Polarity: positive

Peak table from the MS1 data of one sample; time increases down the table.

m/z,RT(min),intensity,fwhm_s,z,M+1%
186.956,0.17,3.8e1,9,-,-
117.940,0.25,2.7e1,7,-,-
186.952,0.27,2.3e1,3,-,-
145.933,0.30,2.9e1,4,-,-
143.961,0.30,2.0e1,10,-,-
128.949,0.32,3.3e1,4,-,-
117.939,0.33,1.8e1,3,-,-
135.946,0.36,1.5e1,5,-,-
114.970,0.36,1.3e1,3,-,-
112.958,0.39,1.5e1,6,-,-
118.942,0.44,1.7e1,8,-,-
143.962,0.46,1.9e1,6,-,-
117.935,0.47,3.0e1,8,-,-
139.965,0.52,1.3e1,7,-,-
158.003,0.59,2.0e1,4,-,-
142.958,0.59,1.8e1,4,-,-
143.958,0.59,1.6e1,7,-,-
112.957,0.59,1.4e1,4,-,-
130.965,0.66,3.9e1,5,-,-
143.964,0.67,1.8e1,8,-,-
146.168,0.68,4.9e1,5,-,-
727.858,0.70,3.2e1,4,-,-
783.818,0.70,3.1e1,3,-,-
538.888,0.70,2.6e1,3,-,-
697.864,0.70,1.9e1,2,-,-
329.895,0.70,1.6e1,3,-,-
557.856,0.71,6.4e1,3,-,-
584.888,0.71,6.2e1,3,-,-
100.025,0.71,5.9e1,4,-,-
451.901,0.71,5.8e1,3,-,-
556.854,0.71,5.7e1,3,-,-
870.820,0.71,5.2e1,3,-,-
582.894,0.71,5.1e1,4,-,-
753.861,0.71,4.8e1,4,-,-
297.948,0.71,3.5e1,3,-,-
244.870,0.71,3.4e1,2,-,-
840.844,0.71,3.4e1,3,-,-
153.034,0.71,3.0e1,5,-,-
900.799,0.71,2.8e1,2,-,-
568.847,0.71,2.6e1,4,-,-
789.793,0.71,2.2e1,3,-,-
222.908,0.71,2.2e1,4,-,-
770.833,0.71,1.6e1,3,-,-
930.758,0.71,1.3e1,4,-,-
112.968,0.72,6.7e1,5,-,-
496.901,0.72,6.7e1,3,-,-
450.902,0.72,5.8e1,4,-,-
110.264,0.72,5.4e1,3,-,-
243.016,0.72,4.3e1,3,-,-
585.894,0.72,3.9e1,3,-,-
242.003,0.72,3.4e1,3,-,-
110.310,0.72,2.4e1,3,-,-
569.841,0.72,2.2e1,4,-,-
156.016,0.72,2.2e1,4,-,-
149.955,0.72,2.0e1,4,-,-
528.890,0.73,6.2e1,3,-,-
441.872,0.73,5.9e1,3,-,-
327.895,0.73,4.6e1,4,1,36
481.849,0.73,4.4e1,3,-,-
483.853,0.73,3.7e1,3,-,-
133.002,0.73,3.4e1,4,-,-
843.808,0.73,2.2e1,2,-,-
215.915,0.74,5.5e1,5,-,-
105.004,0.74,4.7e1,4,-,-
123.041,0.74,4.4e1,5,-,-
117.949,0.74,3.0e1,2,-,-
637.819,0.74,2.1e1,2,-,-
101.024,0.74,1.4e1,3,-,-
223.975,0.85,7.0e1,2,-,-
446.759,0.85,5.0e1,3,-,-
120.065,0.85,7.0e1,3,-,-
131.054,0.85,6.2e1,4,-,-
176.890,0.85,3.4e1,4,-,-
329.002,0.85,3.3e1,3,-,-
203.050,0.87,3.7e1,4,-,-
177.060,0.87,3.5e1,3,-,-
221.027,0.88,2.6e1,4,-,-
304.154,0.89,2.8e1,3,-,-
120.069,0.90,4.1e1,8,-,-
129.055,0.91,6.5e1,3,-,-
111.046,0.92,5.3e1,3,-,-
441.100,0.92,4.9e1,3,-,-
177.065,0.92,2.0e1,3,-,-
885.239,0.93,6.9e1,4,-,-
686.248,0.93,5.4e1,3,-,-
146.094,0.93,5.2e1,2,-,-
115.040,0.93,5.2e1,4,-,-
112.050,0.93,3.8e1,2,-,-
638.214,0.93,3.4e1,3,-,-
900.192,0.93,3.3e1,3,-,-
279.047,0.94,6.9e1,3,-,-
332.135,0.94,5.9e1,2,-,-
696.717,0.94,5.2e1,5,-,-
1569.452,0.94,3.1e1,3,-,-
1552.455,0.94,2.7e1,2,-,-
189.040,0.94,1.8e1,8,-,-
1578.486,0.95,6.7e1,4,1,102
525.667,0.95,4.7e1,2,-,-
264.020,0.95,4.3e1,8,-,-
883.249,0.95,3.8e1,3,-,-
645.166,0.95,3.7e1,4,-,-
451.050,0.95,2.8e1,4,-,-
265.017,0.96,5.2e1,5,-,-
541.131,0.96,4.6e1,4,-,-
133.060,0.96,4.0e1,9,-,-
381.637,0.96,3.6e1,4,-,-
106.050,0.96,2.3e1,8,-,-
102.053,0.96,2.5e1,5,-,-
1142.219,0.96,2.4e1,5,-,-
1543.345,0.97,6.9e1,5,-,-
396.037,0.97,6.0e1,4,-,-
247.042,0.97,5.9e1,2,-,-
799.113,0.97,5.5e1,3,-,-
175.115,0.97,3.3e1,5,-,-
1201.223,0.98,6.7e1,6,-,-
836.113,0.98,3.7e1,4,-,-
798.136,0.98,3.5e1,7,-,-
519.003,0.98,2.7e1,5,-,-
776.110,0.99,5.5e1,8,-,-
861.118,0.99,3.3e1,3,-,-
1203.229,0.99,2.7e1,5,-,-
586.115,0.99,2.5e1,3,-,-
143.038,0.99,2.3e1,5,-,-
1178.226,0.99,1.8e1,7,-,-
275.995,1.00,3.6e1,5,-,-
1141.215,1.00,3.4e1,3,-,-
843.139,1.00,3.0e1,5,-,-
625.063,1.00,2.4e1,3,-,-
1239.183,1.01,4.4e1,4,-,-
860.129,1.01,3.0e1,6,-,-
354.606,1.01,1.7e1,4,-,-
799.127,1.01,5.9e1,5,-,-
455.003,1.01,4.1e1,5,-,-
740.159,1.01,2.7e1,5,-,-
1550.291,1.01,2.0e1,5,-,-
1885.464,1.01,1.6e1,3,-,-
781.139,1.02,1.9e1,5,-,-
1179.229,1.02,1.9e1,5,-,-
1558.274,1.02,1.4e1,5,-,-
801.117,1.02,1.3e1,3,-,-
725.195,1.03,5.4e1,6,-,-
1139.226,1.03,4.3e1,4,1,71
839.119,1.03,2.3e1,5,-,-
778.103,1.03,2.0e1,5,-,-
806.164,1.03,2.0e1,7,-,-
777.118,1.04,4.4e1,7,-,-
836.133,1.04,3.5e1,7,-,-
414.043,1.04,3.3e1,7,-,-
712.191,1.04,3.2e1,3,-,-
1066.311,1.04,3.2e1,4,-,-
367.101,1.04,2.0e1,7,-,-
775.128,1.05,4.2e1,4,-,-
1543.320,1.05,4.2e1,3,-,-
577.101,1.05,2.7e1,4,-,-
360.146,1.05,1.9e1,6,-,-
837.126,1.06,5.7e1,8,1,27
354.103,1.06,3.6e1,5,-,-
874.076,1.06,2.8e1,8,-,-
526.163,1.06,2.3e1,3,-,-
397.040,1.07,3.7e1,7,-,-
514.131,1.07,1.6e1,5,-,-
275.991,1.07,5.5e1,9,-,-
1543.356,1.07,2.2e1,3,-,-
517.004,1.08,5.8e1,4,-,-
433.020,1.08,2.8e1,4,-,-
441.020,1.08,1.4e1,5,-,-
275.996,1.09,4.9e1,6,-,-
102.052,1.10,1.9e1,4,-,-
494.014,1.11,1.6e1,6,-,-
325.118,1.12,2.5e1,3,-,-
531.069,1.13,2.7e1,6,-,-
247.045,1.14,5.0e1,8,-,-
495.007,1.14,3.8e1,8,-,-
157.014,1.14,3.2e1,9,-,-
169.009,1.15,2.0e1,5,-,-
189.041,1.16,1.7e1,4,-,-
531.059,1.17,3.4e1,3,-,-
102.055,1.18,1.5e1,8,-,-
362.996,1.18,2.6e1,5,-,-
111.043,1.19,2.0e1,5,-,-
113.966,1.19,1.4e1,18,-,-
739.140,1.20,2.4e1,9,-,-
738.141,1.25,3.2e1,4,-,-
247.047,1.25,2.9e1,4,-,-
141.961,1.25,2.6e1,8,-,-
576.098,1.25,1.7e1,5,-,-
130.967,1.25,1.4e1,2,-,-
384.066,1.25,1.3e1,5,-,-
489.189,1.26,2.8e1,4,-,-
739.153,1.26,2.6e1,6,-,-
275.992,1.27,5.9e1,10,-,-
128.952,1.27,1.3e1,9,-,-
486.019,1.28,1.3e1,4,-,-
589.065,1.29,1.7e1,9,-,-
396.035,1.30,5.4e1,4,-,-
152.056,1.31,7.0e1,5,-,-
128.074,1.31,1.6e1,2,-,-
127.039,1.32,5.0e1,9,-,-
153.070,1.32,3.1e1,3,-,-
115.043,1.32,2.5e1,5,-,-
276.115,1.32,2.0e1,3,-,-
431.988,1.32,1.3e1,4,-,-
217.129,1.33,6.8e1,3,-,-
645.162,1.33,6.6e1,2,-,-
115.039,1.33,3.6e1,12,-,-
109.031,1.33,3.2e1,4,-,-
136.061,1.34,5.7e1,4,-,-
189.038,1.34,2.2e1,9,-,-
139.007,1.35,3.8e1,8,-,-
497.025,1.35,1.3e1,3,-,-
589.075,1.36,3.5e1,3,-,-
230.990,1.36,2.6e1,4,-,-
129.021,1.37,5.0e1,4,-,-
557.109,1.37,1.8e1,3,-,-
426.007,1.37,1.7e1,3,-,-
128.947,1.37,1.2e1,5,-,-
139.003,1.38,4.1e1,4,-,-
165.057,1.38,3.4e1,5,-,-
130.967,1.39,1.8e1,12,-,-
134.041,1.40,2.3e1,4,-,-
269.976,1.40,1.7e1,3,-,-
165.053,1.40,4.0e1,6,-,-
127.041,1.40,2.6e1,6,-,-
104.055,1.42,3.9e1,6,-,-
141.014,1.42,1.5e1,3,-,-
141.958,1.43,3.0e1,7,-,-
419.979,1.43,2.0e1,6,-,-
435.960,1.43,1.6e1,4,-,-
102.053,1.45,1.5e1,7,-,-
147.077,1.46,3.3e1,10,-,-
261.062,1.48,2.1e1,8,-,-
428.033,1.49,3.3e1,5,-,-
145.048,1.49,1.6e1,6,-,-
454.986,1.49,1.2e1,5,-,-
405.979,1.50,5.3e1,4,-,-
141.016,1.50,5.1e1,3,-,-
461.972,1.50,4.8e1,3,-,-
222.061,1.50,4.7e1,3,-,-
524.057,1.50,4.0e1,4,-,-
426.015,1.50,1.5e1,5,-,-
431.954,1.50,1.4e1,3,-,-
462.979,1.51,6.8e1,3,1,28
332.551,1.51,2.3e1,3,-,-
189.041,1.51,1.9e1,6,-,-
125.026,1.51,6.8e1,6,-,-
588.062,1.52,3.4e1,5,-,-
544.069,1.52,3.3e1,10,1,28
435.977,1.52,1.5e1,4,-,-
590.089,1.52,1.5e1,4,-,-
111.008,1.53,6.2e1,4,-,-
248.030,1.53,1.8e1,4,-,-
442.969,1.53,1.6e1,4,-,-
116.066,1.53,1.3e1,3,-,-
589.072,1.54,7.1e1,4,-,-
157.014,1.54,4.9e1,7,-,-
409.021,1.54,4.8e1,6,-,-
215.019,1.54,4.2e1,4,-,-
440.976,1.54,4.0e1,4,-,-
406.146,1.54,2.9e1,3,-,-
175.026,1.54,2.9e1,7,-,-
674.175,1.56,2.4e1,3,-,-
383.083,1.56,1.7e1,7,-,-
229.154,1.56,5.2e1,5,-,-
187.104,1.57,2.0e1,4,-,-
256.134,1.58,3.3e1,3,-,-
396.028,1.59,2.4e1,4,-,-
141.959,1.60,4.4e1,4,-,-
365.104,1.61,2.9e1,8,-,-
158.961,1.62,3.5e1,8,-,-
275.996,1.62,3.3e1,7,-,-
346.117,1.62,1.8e1,4,-,-
145.052,1.62,1.3e1,3,-,-
115.035,1.63,2.0e1,2,-,-
170.078,1.63,1.6e1,4,-,-
143.955,1.64,1.8e1,5,-,-
256.133,1.65,4.4e1,4,-,-
305.997,1.67,1.3e1,5,-,-
143.039,1.68,1.4e1,4,-,-
170.083,1.69,1.5e1,7,-,-
117.934,1.70,1.7e1,3,-,-
127.036,1.72,2.3e1,3,-,-
141.960,1.73,4.6e1,17,-,-
322.080,1.73,2.0e1,4,-,-
396.044,1.73,2.0e1,4,-,-
275.994,1.75,3.0e1,4,-,-
101.026,1.76,1.7e1,6,-,-
158.961,1.77,4.1e1,3,-,-
524.189,1.77,3.0e1,3,-,-
348.073,1.78,2.9e1,4,-,-
128.954,1.78,2.6e1,15,-,-
143.959,1.78,1.6e1,5,-,-
124.049,1.81,4.7e1,5,-,-
121.067,1.81,3.3e1,5,1,12
190.067,1.82,2.3e1,4,-,-
148.060,1.82,2.3e1,4,-,-
172.057,1.83,1.8e1,4,-,-
290.570,1.83,1.7e1,3,-,-
817.273,1.84,1.6e1,4,-,-
229.153,1.86,6.6e1,3,-,-
188.996,1.86,1.7e1,5,-,-
113.964,1.87,3.8e1,15,-,-
205.034,1.87,3.6e1,9,-,-
205.114,1.87,2.1e1,4,-,-
189.956,1.88,3.0e1,6,-,-
166.062,1.89,7.1e1,8,-,-
830.274,1.89,5.8e1,6,-,-
275.012,1.89,3.5e1,5,-,-
213.983,1.89,2.9e1,4,-,-
408.991,1.89,2.4e1,5,-,-
119.049,1.89,5.3e1,3,-,-
614.168,1.89,4.8e1,6,-,-
308.085,1.89,4.3e1,3,-,-
275.994,1.89,1.5e1,4,-,-
484.121,1.90,4.0e1,5,-,-
290.132,1.90,2.2e1,5,-,-
159.030,1.90,2.0e1,6,-,-
328.154,1.90,2.0e1,3,-,-
405.993,1.90,1.6e1,2,-,-
259.040,1.91,2.4e1,4,-,-
189.122,1.92,2.5e1,3,-,-
213.119,1.92,2.2e1,4,-,-
142.049,1.93,3.0e1,3,-,-
170.042,1.94,6.4e1,4,-,-
130.965,1.94,2.3e1,5,-,-
169.013,1.95,5.2e1,5,-,-
348.066,1.95,6.5e1,3,-,-
133.107,1.96,3.6e1,3,-,-
462.252,1.96,3.1e1,2,-,-
349.077,1.96,1.5e1,3,-,-
778.289,1.97,6.1e1,2,1,43
700.102,1.97,2.6e1,5,-,-
780.299,1.97,2.1e1,3,-,-
915.284,1.98,4.1e1,2,-,-
914.301,1.99,6.7e1,4,-,-
237.087,1.99,1.6e1,4,-,-
916.311,2.00,7.1e1,3,-,-
121.067,2.00,2.9e1,3,-,-
219.130,2.00,3.1e1,4,-,-
830.277,2.00,1.4e1,5,-,-
113.966,2.01,3.9e1,4,-,-
631.200,2.01,2.1e1,2,-,-
158.963,2.02,4.1e1,7,-,-
233.144,2.02,3.4e1,4,-,-
128.949,2.02,2.3e1,6,-,-
116.067,2.03,3.3e1,5,-,-
115.040,2.03,2.0e1,2,-,-
474.214,2.04,2.8e1,3,-,-
258.144,2.04,2.5e1,4,-,-
241.150,2.04,2.5e1,4,-,-
778.282,2.05,3.8e1,3,-,-
186.078,2.07,1.9e1,3,-,-
141.958,2.09,4.9e1,11,-,-
239.104,2.09,3.8e1,4,-,-
186.959,2.10,2.0e1,7,-,-
136.068,2.10,1.9e1,5,-,-
395.201,2.11,3.0e1,4,-,-
261.042,2.11,1.3e1,5,-,-
184.062,2.12,5.5e1,3,-,-
171.029,2.13,3.8e1,4,-,-
334.162,2.13,3.7e1,3,-,-
153.017,2.14,1.9e1,5,-,-
291.086,2.15,1.3e1,3,-,-
422.114,2.16,3.0e1,3,-,-
111.021,2.17,1.6e1,7,-,-
141.957,2.18,4.2e1,4,-,-
128.954,2.18,4.2e1,10,-,-
123.046,2.18,1.4e1,6,-,-
158.003,2.20,1.9e1,3,-,-
221.093,2.21,2.8e1,3,-,-
186.957,2.21,2.5e1,4,-,-
481.113,2.22,1.9e1,3,-,-
111.024,2.22,1.6e1,4,-,-
158.965,2.23,7.1e1,5,-,-
150.057,2.23,2.6e1,3,-,-
189.128,2.23,1.3e1,4,-,-
141.960,2.24,5.4e1,9,-,-
574.116,2.25,2.2e1,4,-,-
102.096,2.26,1.3e1,4,-,-
203.140,2.27,6.9e1,3,-,-
121.027,2.28,1.7e1,3,-,-
182.082,2.29,1.5e1,3,-,-
253.121,2.30,2.6e1,3,-,-
158.005,2.31,2.4e1,3,-,-
356.022,2.32,3.3e1,4,-,-
189.123,2.33,6.5e1,2,-,-
388.211,2.33,2.4e1,4,-,-
275.104,2.35,1.3e1,5,-,-
186.954,2.37,2.4e1,4,-,-
314.185,2.38,3.8e1,4,-,-
166.084,2.38,1.5e1,7,-,-
130.008,2.38,1.3e1,7,-,-
215.140,2.38,2.7e1,11,-,-
217.153,2.39,6.5e1,3,-,-
121.085,2.41,2.2e1,4,-,-
111.020,2.41,1.7e1,11,-,-
305.124,2.43,4.8e1,3,-,-
114.973,2.44,1.3e1,6,-,-
169.047,2.45,6.2e1,3,-,-
120.077,2.45,1.6e1,4,-,-
141.960,2.47,3.9e1,8,-,-
